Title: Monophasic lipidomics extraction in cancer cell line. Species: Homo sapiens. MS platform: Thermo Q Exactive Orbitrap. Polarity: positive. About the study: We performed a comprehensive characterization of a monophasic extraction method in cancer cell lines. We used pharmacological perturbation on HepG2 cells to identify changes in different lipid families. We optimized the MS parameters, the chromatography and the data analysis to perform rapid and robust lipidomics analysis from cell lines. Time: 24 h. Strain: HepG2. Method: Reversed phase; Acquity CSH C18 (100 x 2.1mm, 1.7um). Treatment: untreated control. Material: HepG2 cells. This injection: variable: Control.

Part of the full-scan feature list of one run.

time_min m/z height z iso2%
13.86 867.682 4.0e6 - -
13.86 846.839 3.5e6 - -
13.86 847.672 2.0e6 1 -
13.86 846.822 2.0e6 - -
13.86 971.667 1.3e6 1 19
13.86 945.651 1.2e6 1 -
13.86 829.729 5.9e5 - -
13.86 828.701 5.1e5 - -
13.86 846.087 4.2e5 - -
13.87 850.765 3.9e6 - -
13.87 846.116 6.6e5 2 -
13.88 370.355 8.5e5 - -
13.88 830.733 5.6e5 - -
13.89 714.618 5.9e6 1 18
13.89 601.519 5.2e5 - -
13.90 846.687 3.3e6 - -
13.90 876.786 2.2e6 - -
13.90 889.805 2.0e6 - -
13.90 868.686 2.0e6 1 16
13.90 846.645 1.4e6 - -
13.90 928.833 1.2e6 1 -
13.90 933.858 8.9e5 - -
13.90 920.841 4.1e5 - -
13.92 974.815 2.8e6 - -
13.92 573.487 7.3e5 1 -
13.92 959.874 3.8e5 - -
13.92 968.805 2.4e5 - -
13.93 520.509 3.1e5 - -
13.94 872.681 1.7e6 1 -
13.94 1091.628 3.7e5 1 -
13.94 1117.643 3.0e5 - -
13.94 873.450 2.8e5 1 -
13.94 602.523 2.7e5 - -
13.95 782.723 5.5e6 1 15
13.95 997.685 1.0e6 1 24
13.95 852.798 8.2e5 1 22
13.95 367.336 6.4e5 1 -
13.95 872.883 4.9e5 - -
13.95 889.724 2.7e5 1 -
13.96 893.699 2.4e6 1 -
13.96 872.841 9.3e5 - -
13.96 855.746 4.1e5 1 40
13.98 910.785 5.9e6 1 -
13.98 806.795 8.1e5 1 -
13.98 980.866 7.9e5 1 -
13.98 1077.931 5.7e5 1 -
13.98 893.902 4.3e5 - -
13.98 915.745 2.8e5 1 -
13.98 894.843 2.7e5 - -
14.00 992.864 5.1e6 1 -
14.00 1018.880 2.3e6 1 -
14.00 1006.878 1.9e6 1 -
14.00 966.847 1.6e6 1 -
14.00 901.727 1.6e6 1 -
14.00 943.714 1.4e6 1 -
14.00 832.813 1.3e6 1 -
14.00 1032.894 9.6e5 1 -
14.00 1051.912 9.3e5 1 37
14.00 919.914 8.3e5 1 24
14.00 964.828 7.7e5 1 -
14.00 969.728 7.4e5 1 -
14.00 1047.701 5.2e5 1 -
14.00 933.933 4.7e5 1 -
14.00 978.843 3.9e5 1 -
14.00 1073.718 3.0e5 1 -
14.00 898.859 2.8e5 - -
14.00 917.697 2.7e5 - -
14.00 990.851 2.7e5 - -
14.01 953.756 3.1e6 1 -
14.01 975.819 2.3e6 - -
14.01 1026.293 1.5e6 2 -
14.01 1025.896 4.2e5 1 -
14.01 991.855 2.8e5 - -
14.03 535.472 6.2e5 1 -
14.03 338.342 2.5e5 - -
14.04 879.820 3.7e6 1 8
14.04 813.695 2.2e6 1 15
14.04 894.807 9.0e5 1 -
14.04 563.504 5.6e5 1 -
14.04 985.683 5.0e5 - -
14.04 829.671 4.3e5 1 38
14.04 851.788 3.8e5 - -
14.04 962.817 1.3e6 1 -
14.04 855.684 1.3e6 1 22
14.04 920.825 1.0e6 1 -
14.04 881.699 9.5e5 1 27
14.04 959.665 6.3e5 1 20
14.04 561.488 4.4e5 1 -
14.04 589.520 4.0e5 1 -
14.04 664.603 3.8e5 - -
14.04 604.538 2.7e5 - -
14.05 865.725 4.9e6 1 18
14.05 861.843 2.8e5 - -
14.07 665.607 2.5e5 - -
14.09 955.847 2.9e6 - -
14.09 860.701 5.0e5 1 -
14.09 846.689 3.2e5 - -
14.09 898.693 5.9e5 1 -
14.09 898.714 4.4e5 1 -
14.10 920.717 7.6e5 - -
14.10 906.752 3.3e5 - -
14.10 941.758 2.5e5 - -
14.12 936.800 3.5e6 1 -
14.12 1000.833 8.2e5 1 -
14.12 492.405 4.3e5 1 -
14.12 764.575 3.4e5 - -
14.13 369.351 3.1e6 1 4
14.13 891.741 2.5e6 1 21
14.13 690.619 2.1e6 1 13
14.13 366.264 1.3e6 1 -
14.13 716.634 7.9e5 1 -
14.13 1034.908 5.7e5 1 -
14.13 380.279 4.5e5 1 -
14.13 365.320 4.3e5 - -
14.13 907.714 4.3e5 1 35
14.13 730.583 3.2e5 - -
14.13 986.690 3.1e5 1 -
14.13 1143.657 2.4e5 1 -
14.13 988.832 2.4e5 1 -
14.15 903.741 5.8e6 1 22
14.15 929.756 5.7e6 1 25
14.15 968.863 4.5e6 1 47
14.15 994.879 4.1e6 1 28
14.15 982.879 2.1e6 1 28
14.15 955.772 1.9e6 1 24
14.15 1008.895 1.8e6 1 25
14.15 1020.895 1.4e6 1 26
14.15 945.730 1.2e6 1 26
14.15 919.715 1.2e6 - -
14.15 966.847 7.8e5 1 -
14.15 941.837 5.9e5 - -
14.15 1023.698 5.5e5 1 -
14.15 1049.714 5.4e5 1 -
14.15 479.392 3.7e5 - -
14.15 301.141 3.7e5 1 -
14.15 971.746 3.6e5 1 -
14.15 921.718 3.3e5 - -
14.15 249.253 3.0e5 - -
14.15 382.866 2.7e5 - -
14.15 1075.731 2.6e5 - -
14.15 265.143 2.6e5 - -
14.16 1063.301 1.4e6 2 -
14.16 884.844 5.4e5 1 -
14.16 917.755 3.6e5 - -
14.16 981.784 2.4e5 - -
14.18 999.700 7.0e5 - -
14.19 858.828 5.2e5 - -
14.21 827.711 4.9e6 1 17
14.21 866.812 1.5e6 1 -
14.21 843.684 1.1e6 1 -
14.22 603.535 4.4e6 1 -
14.22 742.650 1.0e6 - -
14.23 523.472 3.8e6 1 -
14.23 869.699 3.3e6 1 29
14.23 831.747 2.7e6 - -
14.23 551.504 2.0e6 1 -
14.23 833.750 1.2e6 - -
14.23 874.949 9.2e5 - -
14.23 805.730 7.0e5 - -
14.24 743.656 9.3e5 - -
14.24 824.379 5.0e5 - -
14.25 944.810 8.7e5 - -
14.26 832.749 1.7e6 - -
14.27 896.714 2.7e6 - -
14.27 855.733 2.6e6 1 -
14.27 874.093 1.8e6 - -
14.27 876.458 1.1e6 - -
14.27 971.824 6.8e5 - -
14.29 857.759 2.0e6 1 53
14.29 1002.846 9.1e5 1 -
14.29 605.541 4.4e5 - -
14.30 874.857 5.5e6 1 -
14.30 1101.315 3.0e6 2 -
14.30 601.520 2.4e6 1 -
14.30 874.924 1.4e6 - -
14.30 970.820 6.6e5 - -
14.31 895.715 4.3e6 - -
14.31 883.775 1.0e6 1 -
14.31 900.085 5.5e5 1 -
14.33 991.923 2.3e6 1 -
14.33 386.378 1.2e6 1 -
14.33 900.681 1.0e6 - -
14.35 938.815 4.2e6 1 -
14.35 391.284 2.7e6 1 -
14.35 921.727 2.5e6 1 26
14.35 964.829 2.0e6 1 -
14.35 941.823 1.7e6 - -
14.35 956.860 1.4e6 1 -
14.35 692.633 1.4e6 1 -
14.35 943.853 1.0e6 - -
14.35 897.722 9.7e5 - -
14.35 843.734 7.8e5 - -
14.35 1079.941 7.1e5 1 -
14.35 999.706 5.5e5 - -
14.35 815.717 4.8e5 - -
14.35 794.723 4.0e5 1 -
14.35 627.536 3.3e5 - -
14.36 880.831 1.3e6 - -
14.36 367.336 1.1e6 1 -
14.36 860.843 9.0e5 - -
14.36 354.285 8.8e5 - -
14.36 861.850 8.0e5 - -
14.36 886.857 7.8e5 - -
14.36 1054.933 5.9e5 - -
14.36 834.831 5.0e5 - -
14.36 520.509 4.4e5 - -
14.36 591.534 3.8e5 - -
14.36 760.587 3.8e5 - -
14.36 383.331 3.1e5 - -
14.36 663.453 2.5e5 - -
14.36 482.405 2.4e5 - -
14.38 666.619 4.5e6 1 12
14.38 1009.895 3.9e5 - -
14.38 671.574 3.7e5 - -
14.38 1017.940 3.3e5 1 -
14.39 1020.897 1.3e6 1 -
14.39 955.769 1.1e6 1 -
14.39 994.876 1.0e6 1 -
14.39 1034.911 5.3e5 - -
14.39 947.943 5.3e5 1 -
14.39 929.756 4.6e5 - -
14.39 1028.867 3.8e5 - -
14.39 1008.892 3.5e5 - -
14.39 649.591 3.1e5 - -
14.41 990.843 6.4e5 1 -
14.41 863.436 3.6e5 - -
14.41 1121.997 2.5e5 - -
14.42 841.726 4.0e6 1 -
14.42 883.715 2.4e6 1 28
14.42 563.504 2.1e6 1 11
14.42 589.519 1.8e6 1 -
14.42 909.731 1.7e6 1 24
14.42 1013.712 6.8e5 1 -
14.42 857.698 6.3e5 1 -
14.42 862.120 5.7e5 1 -
14.42 845.762 5.2e5 - -
14.42 889.922 4.5e5 - -
14.42 338.342 3.2e5 - -
14.42 888.107 3.2e5 - -
14.44 1137.321 1.5e6 2 -
14.44 987.703 7.6e5 1 -
14.44 263.269 4.4e5 - -
14.44 249.253 3.2e5 - -
14.44 438.379 3.0e5 - -
14.44 961.682 2.4e5 - -
14.46 1022.910 2.5e6 1 32
14.46 957.788 1.8e6 - -
14.46 1036.928 1.1e6 1 25
14.46 982.873 6.0e5 - -
14.46 973.760 5.7e5 1 -
14.46 750.560 5.5e5 1 -
14.46 269.099 5.0e5 - -
14.46 1016.865 2.4e5 - -
14.47 906.759 5.8e6 - -
14.47 931.771 5.3e6 1 22
14.47 1010.909 3.0e6 1 30
14.47 921.730 2.0e6 - -
14.47 947.747 1.3e6 1 22
14.47 901.898 1.1e6 - -
14.47 900.875 1.1e6 - -
14.47 1049.927 8.7e5 - -
14.47 969.869 8.3e5 - -
14.47 968.863 8.2e5 - -
14.47 1051.729 5.6e5 1 -
14.49 366.264 1.6e6 1 -
14.49 478.389 1.3e6 1 -
14.49 1025.718 7.2e5 1 -
14.49 492.405 5.2e5 1 -
14.49 380.279 4.7e5 1 -
14.50 280.162 2.0e6 - -
14.50 383.367 1.3e6 1 -
14.50 973.959 5.9e5 1 -
14.50 718.650 5.4e5 1 -
14.51 912.874 2.0e6 1 -
14.51 919.772 1.9e6 1 19
14.51 958.794 1.5e6 1 -
14.51 886.860 1.4e6 1 -
14.51 983.804 1.2e6 1 23
14.51 1048.925 1.1e6 - -
14.51 692.634 1.0e6 - -
14.51 999.979 8.6e5 1 -
14.51 895.851 7.3e5 1 -
14.51 1062.944 4.6e5 1 -
14.51 1013.990 4.6e5 - -
14.51 301.141 4.3e5 - -
14.51 987.975 4.2e5 - -
14.51 935.742 3.9e5 1 -
14.51 829.728 3.9e5 - -
14.51 1074.944 3.7e5 - -
14.51 999.776 3.4e5 - -
14.51 764.573 3.0e5 - -
14.51 265.143 2.8e5 - -
14.52 381.351 9.3e5 1 -
14.52 1001.716 6.6e5 - -
14.52 1009.817 4.3e5 1 -
14.52 1050.928 4.0e5 - -
14.52 1031.882 3.6e5 - -
14.52 945.791 3.4e5 - -
14.52 371.358 3.2e5 - -
14.53 923.746 2.7e6 1 27
14.53 744.666 2.6e6 1 -
14.53 1027.729 9.0e5 - -
14.53 989.924 7.6e5 - -
14.53 860.845 6.3e5 1 -
14.55 1175.331 2.2e6 2 -
14.57 898.734 2.1e6 - -
14.57 604.458 5.9e5 - -
14.58 339.289 3.0e5 - -
14.60 859.775 5.6e6 1 37
14.60 972.838 1.5e6 1 22
14.60 833.763 9.8e5 - -
14.60 902.082 7.9e5 - -
14.61 855.743 3.9e6 1 18
14.61 877.114 3.6e6 - -
14.61 897.730 3.3e6 - -
14.61 877.944 2.7e6 - -
14.61 966.849 1.9e6 1 -
14.61 877.970 1.8e6 - -
14.61 847.757 1.2e6 - -
14.61 903.991 1.2e6 - -
14.61 899.733 1.0e6 - -
14.61 835.759 8.5e5 - -
14.62 770.681 2.4e6 - -
14.62 885.789 1.6e6 1 74
14.62 895.852 1.4e6 - -
14.62 549.488 9.7e5 - -
14.64 871.714 8.8e5 - -
14.65 605.551 9.1e5 1 -
14.65 629.550 6.1e5 - -
14.66 949.891 3.8e6 - -
14.66 1012.926 3.1e6 1 19
14.66 984.897 9.5e5 1 -
14.66 992.862 8.3e5 1 -
14.66 1030.882 4.2e5 - -
14.66 1010.909 2.6e5 - -
14.66 732.550 2.5e5 - -
14.68 914.887 1.2e6 1 -
14.68 1001.711 7.8e5 1 -
14.68 1027.731 7.5e5 1 -
14.68 971.885 4.8e5 - -
14.68 1031.882 4.3e5 - -
14.69 366.264 1.1e6 1 -
14.69 565.520 8.2e5 1 -
14.69 263.269 3.2e5 - -
14.69 409.383 3.2e5 - -
14.70 908.863 2.2e6 1 25
14.70 1024.925 1.7e6 1 -
14.70 888.874 1.3e6 1 -
14.70 950.895 1.2e6 - -
14.70 478.389 1.1e6 - -
14.70 949.761 8.3e5 1 -
14.70 843.743 8.3e5 1 25
14.70 1038.944 7.5e5 1 -
14.70 975.979 7.2e5 1 -
14.70 750.558 5.5e5 1 -
14.70 900.872 4.6e5 - -
14.70 865.877 4.5e5 - -
14.70 989.991 3.9e5 - -
14.70 874.859 3.7e5 - -
14.70 380.279 3.7e5 - -
14.70 862.860 3.3e5 - -
14.72 933.788 4.9e6 1 21
14.72 1000.920 2.5e6 - -
14.74 921.788 5.9e6 1 23
14.74 911.747 1.5e6 1 29
14.74 937.761 7.1e5 1 42
14.74 834.793 5.5e5 1 -
14.74 808.775 4.7e5 1 -
14.76 651.608 1.9e6 1 11
14.76 591.536 1.4e6 1 -
14.76 287.273 1.3e6 1 -
14.76 869.831 1.3e6 - -
14.76 885.732 8.6e5 1 25
14.76 313.289 6.5e5 - -
14.76 617.551 5.8e5 1 -
14.76 663.455 3.9e5 - -
14.76 821.743 3.7e5 - -
14.76 890.114 3.2e5 - -
14.76 410.379 3.1e5 - -
14.76 563.504 2.6e5 - -
14.76 245.226 2.4e5 - -
14.76 680.481 2.4e5 - -
14.77 257.226 1.0e6 1 -
14.77 243.211 9.0e5 1 -
14.77 259.242 8.7e5 1 -
14.77 273.258 6.5e5 - -
14.77 737.697 5.6e5 1 -
14.77 301.289 5.3e5 - -
14.77 993.935 4.5e5 1 -
14.77 285.258 4.4e5 - -
14.77 367.337 4.1e5 - -
14.77 429.410 4.0e5 - -
14.77 338.342 3.9e5 1 -
14.77 873.790 3.1e5 - -
14.77 247.242 3.0e5 - -
14.77 299.273 2.7e5 - -
14.79 673.590 2.7e6 1 16
14.79 642.619 1.3e6 1 -
14.79 383.331 3.4e5 1 -
14.79 689.563 3.2e5 - -
